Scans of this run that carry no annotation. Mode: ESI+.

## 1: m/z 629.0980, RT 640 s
TALL at m/z 629.097.
SHORT at m/z 351.225, 389.251, 409.268, 438.288, 447.292, 505.341, 563.378, 621.421, 622.423.

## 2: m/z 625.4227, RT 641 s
TALL at m/z 622.033.
MEDIUM at m/z 540.010, 623.035.
SHORT at m/z 477.992, 558.021.

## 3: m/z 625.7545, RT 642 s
TALL at m/z 622.032, 623.036.
MEDIUM at m/z 477.992, 540.008, 541.012, 558.019, 624.038.
SHORT at m/z 393.972, 455.992, 475.996.

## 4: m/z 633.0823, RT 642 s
TALL at m/z 629.432, 629.764, 630.102.
MEDIUM at m/z 174.073, 505.339, 563.383, 621.426, 628.757, 629.098, 630.433.

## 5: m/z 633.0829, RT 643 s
TALL at m/z 629.432, 629.768, 630.104.
MEDIUM at m/z 250.864, 286.890, 288.885, 389.251, 621.425, 629.095, 630.441.

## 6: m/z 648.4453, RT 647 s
TALL at m/z 337.107, 648.443.
MEDIUM at m/z 338.110, 389.246, 438.291.
SHORT at m/z 400.767, 467.302, 505.333, 612.413, 621.422.

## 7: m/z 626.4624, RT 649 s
TALL at m/z 623.035.
MEDIUM at m/z 541.011, 559.024, 624.035.
SHORT at m/z 622.032.

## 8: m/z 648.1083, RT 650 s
TALL at m/z 648.110.
MEDIUM at m/z 337.107.
SHORT at m/z 117.093, 203.094, 438.293, 447.301, 467.304, 505.338, 563.377, 621.420.

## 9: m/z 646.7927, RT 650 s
TALL at m/z 174.075, 232.115, 337.107, 389.260, 409.267, 438.290, 447.297, 467.314, 505.335, 621.419.

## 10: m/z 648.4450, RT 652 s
TALL at m/z 648.445.
MEDIUM at m/z 337.106.
SHORT at m/z 117.091, 389.250, 438.289, 447.296, 467.312, 505.339, 563.380, 621.424.

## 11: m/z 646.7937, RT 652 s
TALL at m/z 117.093, 155.080, 232.116, 313.200, 337.105, 409.269, 438.288, 447.297, 467.313, 621.422.

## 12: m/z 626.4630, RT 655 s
TALL at m/z 623.035, 624.037.
MEDIUM at m/z 117.094, 541.009.
SHORT at m/z 175.134, 478.995, 559.023, 623.379.

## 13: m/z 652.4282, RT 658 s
TALL at m/z 337.107, 648.779, 649.114, 649.446.
MEDIUM at m/z 338.110, 648.438, 649.780.
SHORT at m/z 175.136, 247.052, 563.381.

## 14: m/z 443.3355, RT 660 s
TALL at m/z 443.337.
SHORT at m/z 133.974, 389.177.

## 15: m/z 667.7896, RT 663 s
TALL at m/z 667.792.
SHORT at m/z 389.252, 409.277, 438.285, 438.795, 447.291, 496.329, 505.343, 563.380, 621.424.

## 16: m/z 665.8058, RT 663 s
TALL at m/z 371.241, 380.255, 389.256, 409.268, 438.788, 447.300, 467.316, 496.331, 621.415, 663.469.

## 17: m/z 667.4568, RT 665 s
TALL at m/z 667.456.
MEDIUM at m/z 389.254, 447.294.
SHORT at m/z 117.092, 380.247, 438.295, 496.338, 505.343, 583.397, 621.422.

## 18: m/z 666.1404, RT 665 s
TALL at m/z 174.071, 186.127, 389.255, 447.298, 467.315, 496.835, 505.345, 563.380, 621.420, 663.471.

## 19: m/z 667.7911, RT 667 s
TALL at m/z 667.792.
SHORT at m/z 117.093, 380.246, 389.247, 409.270, 438.290, 447.295, 467.311, 496.327, 621.422.

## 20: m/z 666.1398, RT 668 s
TALL at m/z 117.092, 380.250, 389.253, 409.269, 438.283, 447.292, 467.314, 505.335, 563.382, 621.425.

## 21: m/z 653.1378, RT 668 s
TALL at m/z 337.106.
MEDIUM at m/z 99.082, 108.087, 117.092, 137.106, 157.123, 175.132, 338.111, 389.249, 447.293.

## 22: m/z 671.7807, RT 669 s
TALL at m/z 668.128, 668.462, 668.794.
MEDIUM at m/z 667.792, 669.124.
SHORT at m/z 203.092, 249.070, 286.890, 669.430.

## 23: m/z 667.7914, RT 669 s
TALL at m/z 667.792.
SHORT at m/z 117.092, 389.255, 438.292, 447.293, 467.313, 496.330, 505.337, 563.382, 621.419.

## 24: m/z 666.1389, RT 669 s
TALL at m/z 117.091, 351.228, 380.248, 389.256, 409.267, 438.288, 447.294, 467.308, 496.331, 505.339.

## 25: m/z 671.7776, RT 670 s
TALL at m/z 668.125, 668.460, 668.795.
MEDIUM at m/z 667.793, 669.127, 669.458.
SHORT at m/z 232.116, 249.065, 286.887, 621.415.

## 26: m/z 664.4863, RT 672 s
TALL at m/z 380.247, 389.255, 409.266, 438.288, 438.792, 447.294, 467.310, 505.338, 525.356, 563.381.

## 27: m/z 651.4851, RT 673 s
TALL at m/z 337.108.
MEDIUM at m/z 108.086, 115.077, 166.128, 175.133, 233.174, 338.106, 389.251, 505.340, 648.443.

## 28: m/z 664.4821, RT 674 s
TALL at m/z 117.094, 380.243, 389.255, 409.270, 438.292, 447.294, 467.310, 496.336, 505.337, 621.425.

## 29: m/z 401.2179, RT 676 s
TALL at m/z 352.680, 399.311.
MEDIUM at m/z 115.966, 133.976, 248.074, 264.101, 344.665, 353.180, 353.675.

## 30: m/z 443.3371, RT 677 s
TALL at m/z 352.680, 353.183, 353.680, 443.338.
MEDIUM at m/z 264.110, 345.660, 354.179, 354.679, 399.239, 403.199.

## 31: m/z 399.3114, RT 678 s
TALL at m/z 399.313.
MEDIUM at m/z 344.668, 352.680, 353.182, 353.681.
SHORT at m/z 325.153.

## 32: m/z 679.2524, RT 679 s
TALL at m/z 337.105, 365.138, 366.141.
MEDIUM at m/z 338.108, 380.241, 438.292, 676.790, 677.131, 677.407, 677.448.

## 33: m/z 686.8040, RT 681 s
TALL at m/z 686.806.
MEDIUM at m/z 447.293.
SHORT at m/z 380.249, 409.268, 438.292, 448.297, 467.311, 467.815, 563.384, 679.460.

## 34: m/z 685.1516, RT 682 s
TALL at m/z 186.126, 389.250, 438.793, 447.294, 467.320, 496.326, 505.334, 563.377, 621.419, 679.461.

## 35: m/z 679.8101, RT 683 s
TALL at m/z 337.107, 365.138, 438.290.
MEDIUM at m/z 366.143, 409.271, 447.300, 467.313, 496.328, 505.338, 677.460.

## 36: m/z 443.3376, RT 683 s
TALL at m/z 443.336.
MEDIUM at m/z 352.676, 389.178, 399.244, 441.321.
SHORT at m/z 353.688.

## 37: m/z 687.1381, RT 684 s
TALL at m/z 687.139.
MEDIUM at m/z 505.338, 679.471.
SHORT at m/z 117.093, 380.247, 409.273, 438.292, 447.292, 467.312, 496.331.

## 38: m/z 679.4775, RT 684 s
TALL at m/z 337.106, 365.137, 366.143, 380.249, 409.271, 438.290, 447.297, 467.310, 496.332, 525.350.

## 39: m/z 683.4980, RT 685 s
TALL at m/z 380.250, 409.271, 409.772, 438.288, 447.297, 467.312, 467.814, 496.836, 621.423, 679.464.

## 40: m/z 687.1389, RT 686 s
TALL at m/z 687.138.
MEDIUM at m/z 438.289.
SHORT at m/z 389.255, 409.265, 447.296, 467.311, 496.335, 563.374, 621.423, 679.464.

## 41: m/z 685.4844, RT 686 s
TALL at m/z 380.246, 389.252, 409.269, 438.290, 447.294, 467.309, 505.338, 563.380, 621.422, 679.467.

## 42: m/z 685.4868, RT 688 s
TALL at m/z 351.228, 380.250, 389.251, 409.270, 438.288, 447.295, 467.310, 505.336, 621.421, 679.464.

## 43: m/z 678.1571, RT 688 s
TALL at m/z 337.104, 365.139, 409.271, 438.289, 496.336.
MEDIUM at m/z 380.248, 389.257, 447.296, 467.310, 525.362.

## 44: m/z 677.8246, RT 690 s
TALL at m/z 337.106, 365.138, 409.268, 438.288, 447.294, 467.311, 496.333.
MEDIUM at m/z 380.248, 389.253, 563.380.

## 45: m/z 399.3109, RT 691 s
TALL at m/z 399.312.
MEDIUM at m/z 115.966, 133.972, 397.296.

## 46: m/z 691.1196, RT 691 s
TALL at m/z 687.473, 687.806, 688.144.
MEDIUM at m/z 687.139, 688.476.
SHORT at m/z 688.802.

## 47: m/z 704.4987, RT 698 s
TALL at m/z 365.138.
MEDIUM at m/z 186.121, 351.229, 380.751, 438.291, 447.295, 467.312, 467.811, 496.333, 505.338.

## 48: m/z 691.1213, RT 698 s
TALL at m/z 687.473, 687.806, 688.140.
MEDIUM at m/z 175.071, 679.459, 686.810, 687.139, 688.469.
SHORT at m/z 447.289, 505.331.

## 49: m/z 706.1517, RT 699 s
TALL at m/z 365.139, 706.150.
MEDIUM at m/z 366.140, 409.270, 438.290, 679.468.
SHORT at m/z 117.090, 380.245, 467.308, 554.370.

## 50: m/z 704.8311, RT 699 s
TALL at m/z 365.137, 438.290.
MEDIUM at m/z 366.144, 409.268, 447.291, 467.315, 496.330, 505.339, 621.423, 679.459.

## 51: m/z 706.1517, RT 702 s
TALL at m/z 706.150.
MEDIUM at m/z 365.136, 389.253, 409.267, 447.293.
SHORT at m/z 380.247, 467.315, 505.334, 563.377, 679.461.

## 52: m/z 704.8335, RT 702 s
TALL at m/z 365.138, 366.142, 389.257, 409.270, 438.293, 447.297, 467.310, 679.465.
MEDIUM at m/z 351.225, 505.338.

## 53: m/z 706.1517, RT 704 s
TALL at m/z 706.151.
MEDIUM at m/z 365.138, 467.311, 496.334.
SHORT at m/z 389.253, 409.268, 438.287, 447.295, 505.341, 679.461.

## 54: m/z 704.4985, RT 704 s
TALL at m/z 365.135, 409.270, 438.287, 447.297, 467.315, 496.330, 505.338, 525.354, 621.419, 679.460.

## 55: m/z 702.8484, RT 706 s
TALL at m/z 380.248, 389.254, 409.270, 438.289, 447.296, 467.313, 467.814, 496.331, 505.333, 679.460.

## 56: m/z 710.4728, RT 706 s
TALL at m/z 706.819, 707.155, 707.488.
MEDIUM at m/z 365.139, 706.485, 707.823.
SHORT at m/z 366.139, 708.152.

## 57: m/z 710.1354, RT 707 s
TALL at m/z 706.486, 706.819, 707.154.
MEDIUM at m/z 365.136, 706.153, 707.488, 707.819.
SHORT at m/z 366.140.

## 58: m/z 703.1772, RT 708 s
TALL at m/z 117.091, 365.138, 389.253, 409.268, 438.289, 447.295, 467.309, 467.812, 496.332, 505.337.

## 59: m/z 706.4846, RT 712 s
TALL at m/z 706.484.
MEDIUM at m/z 365.139.
SHORT at m/z 380.249, 389.253, 438.290, 467.309, 496.330, 505.335, 621.421, 679.462.

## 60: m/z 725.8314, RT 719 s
TALL at m/z 725.832.
SHORT at m/z 186.121, 203.094, 409.270, 409.766, 438.291, 467.286, 496.334, 724.238.

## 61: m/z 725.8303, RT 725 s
TALL at m/z 725.832.
SHORT at m/z 155.079, 175.134, 186.122, 380.238, 409.268, 505.331, 621.422, 679.451, 724.243.

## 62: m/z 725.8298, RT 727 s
TALL at m/z 725.830.
SHORT at m/z 117.093, 389.253, 447.294, 467.308, 496.338, 496.831, 505.330, 525.351, 724.248.

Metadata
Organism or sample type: Homo sapiens
MS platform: maXis
Preparation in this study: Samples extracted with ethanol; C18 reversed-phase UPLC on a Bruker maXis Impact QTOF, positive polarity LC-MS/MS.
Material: skin swab
Clinical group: healthy late preterm infant
Method: C18 RP-UPLC maXis Impact positive mode
